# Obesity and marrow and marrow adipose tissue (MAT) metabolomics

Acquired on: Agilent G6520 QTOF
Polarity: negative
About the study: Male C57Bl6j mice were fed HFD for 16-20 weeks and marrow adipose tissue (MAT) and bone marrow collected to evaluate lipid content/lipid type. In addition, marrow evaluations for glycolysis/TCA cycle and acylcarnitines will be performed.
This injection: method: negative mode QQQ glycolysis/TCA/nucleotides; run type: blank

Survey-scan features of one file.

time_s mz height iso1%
792 241.217 7.7e2 -
794 517.278 9.0e2 -
794 198.953 5.8e2 -
795 171.137 6.4e2 -
797 530.318 7.1e2 -
797 157.123 6.0e2 -
797 504.283 5.9e2 -
798 472.249 9.7e2 -
799 545.293 5.5e2 -
801 360.144 5.4e2 -
802 281.251 1.0e3 -
802 529.289 1.0e3 -
802 249.114 7.6e2 -
802 663.354 5.6e2 -
803 314.904 5.8e2 -
804 290.907 9.7e2 -
804 261.058 5.5e2 -
804 445.242 5.5e2 -
805 460.235 5.9e2 -
807 396.865 7.0e2 -
807 347.089 6.6e2 -
807 474.250 5.9e2 -
807 504.283 5.5e2 -
808 445.234 5.7e2 -
809 433.297 1.0e3 -
809 348.877 5.7e2 -
810 253.218 7.3e2 -
810 211.932 6.6e2 -
812 316.063 5.5e2 -
813 472.245 9.3e2 -
813 171.139 5.9e2 -
813 514.288 5.8e2 -
814 473.271 6.0e2 -
814 241.220 5.9e2 -
816 388.134 6.5e2 -
816 330.923 6.3e2 -
817 270.902 1.1e3 -
817 488.284 1.0e3 -
817 331.103 6.9e2 -
818 211.934 6.1e2 -
818 407.279 5.6e2 -
819 329.094 6.7e2 -
820 272.890 7.0e2 -
820 458.223 6.1e2 -
820 402.997 5.8e2 -
820 233.059 5.6e2 -
821 346.879 1.1e3 -
822 311.909 9.2e2 -
822 727.361 5.6e2 -
823 463.272 9.4e2 -
823 195.037 6.5e2 -
824 235.924 8.0e2 -
824 462.269 7.0e2 -
826 396.861 7.8e2 -
826 663.353 6.1e2 -
826 272.885 5.8e2 -
827 281.248 8.9e2 -
828 444.240 8.6e2 -
828 164.836 6.0e2 -
828 171.139 5.5e2 -
829 199.806 9.3e2 -
829 294.891 7.5e2 -
829 269.250 6.6e2 -
829 367.888 6.2e2 -
830 446.236 6.0e2 -
831 473.275 5.7e2 -
832 502.263 7.4e2 -
832 136.892 6.4e2 -
832 697.352 5.5e2 -
833 490.274 6.3e2 -
835 531.291 6.8e2 -
835 168.991 5.7e2 -
837 119.033 7.5e2 -
837 504.290 6.4e2 -
837 505.277 6.2e2 -
838 517.276 6.9e2 -
839 486.256 9.4e2 -
839 250.979 7.4e2 -
839 330.919 6.2e2 -
839 168.988 5.6e2 -
840 365.887 7.4e2 -
841 472.252 8.5e2 -
841 212.931 7.6e2 -
841 241.217 6.5e2 -
841 663.343 5.4e2 -
842 367.891 6.1e2 -
842 531.299 5.8e2 -
842 241.219 5.8e2 -
843 471.265 7.2e2 -
843 473.266 6.0e2 -
844 513.295 9.9e2 -
846 490.282 6.0e2 -
846 671.336 5.8e2 -
847 211.932 7.8e2 -
847 235.922 6.8e2 -
849 407.282 8.6e2 -
849 388.136 6.4e2 -
849 347.089 6.2e2 -
849 449.292 5.6e2 -
853 314.906 5.7e2 -
853 416.270 5.5e2 -
854 663.357 6.1e2 -
855 473.272 6.1e2 -
856 462.271 7.1e2 -
856 530.315 5.9e2 -
858 490.285 6.1e2 -
858 505.276 6.1e2 -
858 119.035 6.0e2 -
859 514.294 5.6e2 -
860 339.032 8.2e2 -
860 513.302 7.5e2 -
860 368.886 6.2e2 -
862 272.884 7.4e2 -
863 442.865 7.2e2 -
863 446.238 6.1e2 -
865 529.297 7.3e2 -
865 235.925 6.5e2 -
866 513.298 9.5e2 -
866 504.294 6.4e2 -
866 227.204 5.9e2 -
867 367.889 6.2e2 -
872 530.309 6.7e2 -
877 473.274 7.7e2 -
880 504.286 7.3e2 -
881 530.318 5.9e2 -
882 233.058 7.8e2 -
882 367.884 7.3e2 -
883 309.100 5.7e2 -
886 327.018 1.2e3 -
888 258.925 7.6e2 -
888 505.278 5.7e2 -
890 214.913 6.2e2 -
893 227.204 6.0e2 -
894 293.892 1.0e3 -
895 348.877 8.2e2 -
895 367.887 7.3e2 -
895 446.239 5.8e2 -
895 402.997 5.7e2 -
896 475.296 5.7e2 -
897 241.218 6.2e2 -
897 269.243 6.0e2 -
898 269.249 7.4e2 -
898 388.135 5.7e2 -
899 460.236 5.9e2 -
899 371.871 5.4e2 -
900 173.957 8.8e2 -
901 294.890 1.0e3 -
901 227.202 8.0e2 -
901 499.277 5.6e2 -
902 270.900 1.0e3 -
902 272.887 7.9e2 -
902 212.931 6.9e2 -
902 418.232 6.1e2 -
904 416.270 7.2e2 -
905 396.863 8.2e2 -
905 434.297 6.9e2 -
907 491.274 5.8e2 -
907 136.937 5.6e2 -
908 281.250 1.2e3 -
908 327.017 1.1e3 -
908 348.876 8.4e2 -
908 211.933 7.1e2 -
909 505.279 7.8e2 -
909 130.994 6.7e2 -
909 445.243 6.2e2 -
910 517.287 7.0e2 -
910 235.920 6.2e2 -
910 446.245 5.8e2 -
911 326.025 5.8e2 -
911 419.211 5.7e2 -
912 447.273 6.7e2 -
912 313.907 5.6e2 -
913 473.274 6.6e2 -
913 434.295 5.9e2 -
914 501.268 1.2e3 -
914 248.045 5.9e2 -
916 419.221 5.8e2 -
916 171.138 5.6e2 -
917 418.231 7.2e2 -
917 250.983 7.0e2 -
917 671.334 5.6e2 -
918 472.251 1.1e3 -
919 257.926 6.5e2 -
919 331.102 6.3e2 -
920 119.034 9.6e2 -
920 212.929 6.2e2 -
921 529.293 1.1e3 -
921 530.319 1.0e3 -
921 314.906 7.3e2 -
921 119.029 7.0e2 -
922 663.349 7.2e2 -
922 434.297 6.5e2 -
924 490.284 9.5e2 -
924 637.348 6.4e2 -
924 673.344 6.0e2 -
925 290.906 8.4e2 -
925 460.239 5.9e2 -
926 270.906 9.2e2 -
926 504.292 8.2e2 -
926 727.367 5.8e2 -
926 272.890 5.6e2 -
927 416.273 6.6e2 -
927 347.088 5.7e2 -
929 112.052 6.4e2 -
930 530.325 7.3e2 -
931 346.878 1.1e3 -
931 473.272 8.5e2 -
931 516.293 6.7e2 -
931 272.884 6.4e2 -
933 212.929 6.9e2 -
934 515.285 1.2e3 -
934 502.266 8.3e2 -
934 517.279 8.1e2 -
935 198.955 7.9e2 -
935 418.234 5.6e2 -
935 326.023 5.5e2 -
936 339.035 9.9e2 -
937 458.227 8.0e2 -
937 473.265 7.8e2 -
937 419.214 6.4e2 -
937 335.903 6.4e2 -
938 274.053 1.1e3 -
938 330.919 8.3e2 -
938 416.268 6.1e2 -
938 270.899 5.6e2 -
938 304.065 5.5e2 -
939 519.280 5.6e2 -
939 337.901 5.5e2 -
940 396.868 8.7e2 -
940 471.262 6.6e2 -
940 663.344 6.0e2 -
941 517.284 9.2e2 -
941 446.238 7.3e2 -
941 661.373 5.5e2 -
942 241.218 7.7e2 -
942 637.340 5.9e2 -
943 514.296 7.0e2 -
943 257.821 6.3e2 -
946 330.924 6.6e2 -
946 331.106 6.4e2 -
946 227.204 5.6e2 -
946 661.381 5.5e2 -
947 250.980 7.5e2 -
947 257.929 5.9e2 -
948 446.244 7.6e2 -
948 119.031 7.5e2 -
948 697.352 6.6e2 -
948 421.227 5.6e2 -
949 516.288 8.1e2 -
949 270.907 7.5e2 -
949 255.824 6.8e2 -
949 136.891 6.4e2 -
949 360.148 5.4e2 -
950 198.955 8.0e2 -
950 490.288 7.5e2 -
950 485.270 6.2e2 -
950 445.233 6.0e2 -
951 530.319 9.2e2 -
953 447.274 6.7e2 -
953 112.052 5.7e2 -
954 311.908 1.1e3 -
955 290.907 1.0e3 -
955 227.201 8.2e2 -
955 253.218 5.9e2 -
957 348.876 7.2e2 -
958 442.871 6.3e2 -
959 418.234 5.8e2 -
961 119.035 9.4e2 -
963 444.243 1.1e3 -
963 168.990 6.6e2 -
964 294.892 9.8e2 -
965 529.299 8.9e2 -
965 514.285 5.8e2 -
965 157.123 5.8e2 -
967 447.263 5.9e2 -
968 116.071 9.2e2 -
968 269.250 6.6e2 -
968 447.275 5.8e2 -
970 311.905 1.1e3 -
970 445.246 5.9e2 -
971 112.051 5.9e2 -
971 368.885 5.6e2 -
972 119.033 1.0e3 -
972 270.906 8.9e2 -
972 212.927 5.8e2 -
973 238.983 5.6e2 -
974 486.255 8.3e2 -
974 637.347 5.9e2 -
975 473.272 8.6e2 -
975 330.921 6.7e2 -
975 325.173 5.7e2 -
976 309.106 1.1e3 -
976 253.217 6.0e2 -
977 293.893 8.9e2 -
978 472.254 8.3e2 -
978 270.901 8.1e2 -
980 419.213 6.8e2 -
981 444.240 9.3e2 -
982 352.859 7.9e2 -
984 637.339 1.0e3 -
984 532.316 7.0e2 -
984 253.021 6.8e2 -
984 329.097 6.7e2 -
984 212.929 6.3e2 -
985 330.921 1.0e3 -
985 442.868 8.1e2 -
985 474.245 7.3e2 -
985 272.888 6.5e2 -
985 389.124 6.1e2 -
985 367.888 6.0e2 -
985 527.278 6.0e2 -
986 337.900 9.4e2 -
986 402.994 9.2e2 -
986 449.294 9.2e2 -
986 388.133 8.9e2 -
986 235.923 6.4e2 -
986 665.329 6.3e2 -
986 519.276 6.2e2 -
986 317.105 5.5e2 -
987 164.837 1.0e3 -
987 326.024 8.6e2 -
987 401.204 6.3e2 -
987 661.373 6.2e2 -
988 505.277 1.2e3 -
988 212.932 7.5e2 -
988 294.888 6.4e2 -
988 460.238 5.9e2 -
988 543.295 5.5e2 -
989 416.266 6.7e2 -
989 193.053 5.8e2 -
990 259.924 8.5e2 -
990 347.090 7.7e2 -
990 581.362 6.8e2 -
990 514.298 6.8e2 -
990 276.049 6.8e2 -
991 274.055 1.3e3 -
991 250.985 7.8e2 -
991 325.177 7.8e2 -
991 472.247 7.6e2 -
991 329.090 6.6e2 -
992 130.993 1.1e3 -
992 673.343 8.9e2 -
992 516.287 8.3e2 -
992 663.350 7.5e2 -
992 119.025 6.4e2 -
992 408.284 5.7e2 -
993 477.276 7.1e2 -
993 316.063 6.9e2 -
993 253.017 6.6e2 -
993 289.100 6.3e2 -
993 299.822 5.6e2 -
994 248.045 8.5e2 -
994 419.214 8.1e2 -
994 341.033 7.2e2 -
994 155.948 6.7e2 -
994 390.254 5.9e2 -
995 348.877 9.8e2 -
995 511.283 6.2e2 -
995 261.060 5.6e2 -
996 491.271 7.7e2 -
996 699.362 6.0e2 -
997 314.909 1.2e3 -
997 447.271 8.0e2 -
997 727.362 7.9e2 -
997 291.104 5.9e2 -
998 250.975 7.7e2 -
998 663.340 7.6e2 -
998 338.898 7.4e2 -
998 464.276 6.1e2 -
998 270.936 5.6e2 -
999 502.269 1.0e3 -
999 272.884 8.1e2 -
999 329.094 6.9e2 -
999 514.289 6.4e2 -
999 177.038 5.6e2 -
999 389.122 5.6e2 -
1000 293.893 9.5e2 -
1000 235.925 6.8e2 -
1000 459.308 6.6e2 -
1000 347.096 5.8e2 -
1001 313.908 7.5e2 -
1001 516.296 6.0e2 -
1001 325.178 5.9e2 -
1002 289.110 7.6e2 -
1002 531.299 7.6e2 -
1003 473.269 1.0e3 -
1004 517.283 1.2e3 -
1004 257.820 8.4e2 -
1004 527.280 8.0e2 -
1004 233.104 7.5e2 -
1004 421.222 6.2e2 -
1004 304.066 5.9e2 -
1005 418.232 8.2e2 -
1005 317.100 6.5e2 -
1005 263.113 6.1e2 -
1006 664.339 7.0e2 -
1006 212.931 7.0e2 -
1007 458.226 7.5e2 -
1007 272.889 7.4e2 -
1007 289.103 7.0e2 -
